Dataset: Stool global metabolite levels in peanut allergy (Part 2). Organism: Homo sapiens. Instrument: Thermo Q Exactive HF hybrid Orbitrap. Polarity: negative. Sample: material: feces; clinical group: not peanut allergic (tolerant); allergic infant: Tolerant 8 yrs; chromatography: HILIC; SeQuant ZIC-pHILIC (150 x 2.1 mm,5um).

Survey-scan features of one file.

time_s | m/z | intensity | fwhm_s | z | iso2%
599 | 204.051 | 8.4e4 | 13 | - | -
599 | 163.024 | 8.3e4 | 25 | - | -
599 | 115.076 | 8.2e4 | 19 | - | -
599 | 292.104 | 7.7e4 | 15 | - | -
599 | 277.086 | 7.6e4 | 16 | - | -
599 | 363.109 | 7.4e4 | 32 | - | -
599 | 298.987 | 7.2e4 | 14 | - | -
599 | 248.077 | 6.7e4 | 16 | - | -
599 | 88.039 | 6.2e4 | 14 | - | -
599 | 164.000 | 5.3e4 | 13 | - | -
599 | 200.067 | 5.3e4 | 12 | - | -
599 | 119.034 | 5.0e4 | 15 | - | -
599 | 143.034 | 4.8e4 | 14 | - | -
599 | 157.086 | 4.7e4 | 25 | - | -
599 | 143.071 | 4.7e4 | 58 | - | -
601 | 113.024 | 2.9e5 | 42 | - | -
601 | 326.099 | 2.0e5 | 12 | 1 | -
601 | 101.060 | 1.5e5 | 32 | - | -
601 | 188.092 | 1.2e5 | 12 | - | -
601 | 242.052 | 1.1e5 | 15 | - | -
601 | 128.071 | 9.7e4 | 15 | - | -
601 | 125.035 | 9.2e4 | 20 | - | -
601 | 302.136 | 9.2e4 | 42 | - | -
601 | 266.078 | 8.8e4 | 14 | - | -
601 | 305.123 | 8.6e4 | 18 | 2 | -
601 | 206.103 | 7.2e4 | 13 | - | -
601 | 217.119 | 6.6e4 | 16 | - | -
601 | 367.105 | 6.2e4 | 15 | - | -
601 | 132.535 | 5.8e4 | 14 | - | -
601 | 170.052 | 5.0e4 | 13 | - | -
601 | 344.102 | 4.8e4 | 9 | - | -
602 | 173.093 | 2.8e5 | 19 | - | -
602 | 202.083 | 1.3e5 | 15 | - | -
602 | 166.034 | 9.6e4 | 13 | - | -
602 | 123.901 | 7.2e4 | 18 | - | -
602 | 131.090 | 6.3e4 | 16 | - | -
602 | 100.040 | 4.9e4 | 27 | - | -
602 | 164.077 | 4.6e4 | 8 | - | -
604 | 145.061 | 1.6e5 | 13 | - | -
604 | 289.140 | 8.3e4 | 25 | - | -
604 | 258.110 | 5.1e4 | 18 | - | -
605 | 129.018 | 1.6e5 | 10 | - | -
605 | 257.034 | 1.4e5 | 16 | - | -
605 | 288.073 | 1.3e5 | 18 | - | -
605 | 346.162 | 1.0e5 | 20 | - | -
605 | 232.094 | 9.8e4 | 30 | - | -
605 | 273.109 | 6.6e4 | 30 | - | -
605 | 135.044 | 5.1e4 | 22 | - | -
607 | 256.059 | 3.0e5 | 12 | - | -
607 | 258.056 | 8.3e4 | 14 | - | -
607 | 290.125 | 5.8e4 | 16 | - | -
607 | 253.072 | 5.0e4 | 19 | - | -
607 | 122.024 | 4.9e4 | 16 | - | -
608 | 272.173 | 1.2e5 | 19 | 1 | -
608 | 262.093 | 9.5e4 | 39 | - | -
608 | 355.176 | 4.6e4 | 25 | - | -
608 | 189.040 | 4.5e4 | 16 | - | -
609 | 139.022 | 1.4e5 | 6 | - | -
611 | 287.054 | 1.9e5 | 19 | 1 | 30
611 | 272.078 | 5.9e4 | 13 | - | -
611 | 135.044 | 5.4e4 | 12 | - | -
612 | 259.093 | 1.6e5 | 14 | - | -
612 | 258.062 | 1.3e5 | 18 | - | -
612 | 375.141 | 1.1e5 | 18 | 1 | -
612 | 244.094 | 7.0e4 | 18 | - | -
612 | 134.894 | 5.5e4 | 15 | - | -
612 | 170.833 | 5.0e4 | 11 | - | -
614 | 216.033 | 3.2e5 | 12 | 1 | 8
614 | 161.056 | 1.4e5 | 19 | - | -
614 | 187.019 | 1.2e5 | 15 | - | -
614 | 289.104 | 7.7e4 | 16 | - | -
614 | 132.867 | 7.7e4 | 19 | - | -
614 | 189.040 | 4.9e4 | 14 | - | -
614 | 313.166 | 4.6e4 | 16 | - | -
615 | 216.087 | 2.7e5 | 12 | 1 | -
615 | 121.029 | 1.2e5 | 11 | - | -
615 | 226.035 | 1.1e5 | 12 | - | -
615 | 196.061 | 8.9e4 | 13 | - | -
615 | 173.996 | 8.6e4 | 12 | - | -
615 | 328.091 | 8.5e4 | 15 | - | -
615 | 317.064 | 6.4e4 | 18 | - | -
615 | 228.051 | 5.0e4 | 23 | - | -
616 | 242.067 | 1.6e5 | 17 | - | -
616 | 289.070 | 9.5e4 | 15 | - | -
616 | 96.986 | 7.2e4 | 9 | - | -
616 | 326.065 | 6.9e4 | 9 | - | -
616 | 128.035 | 6.8e4 | 23 | - | -
616 | 217.048 | 6.8e4 | 9 | - | -
616 | 131.071 | 5.5e4 | 36 | - | -
616 | 263.071 | 5.4e4 | 16 | - | -
618 | 212.056 | 5.9e4 | 37 | - | -
619 | 201.124 | 2.9e5 | 14 | 1 | -
619 | 313.141 | 2.5e5 | 15 | 1 | -
619 | 324.102 | 1.7e5 | 48 | - | -
619 | 249.061 | 1.5e5 | 37 | - | -
619 | 247.040 | 1.4e5 | 16 | - | -
619 | 137.989 | 1.1e5 | 12 | - | -
619 | 229.039 | 1.0e5 | 15 | - | -
619 | 95.979 | 6.2e4 | 29 | - | -
619 | 163.040 | 5.9e4 | 19 | - | -
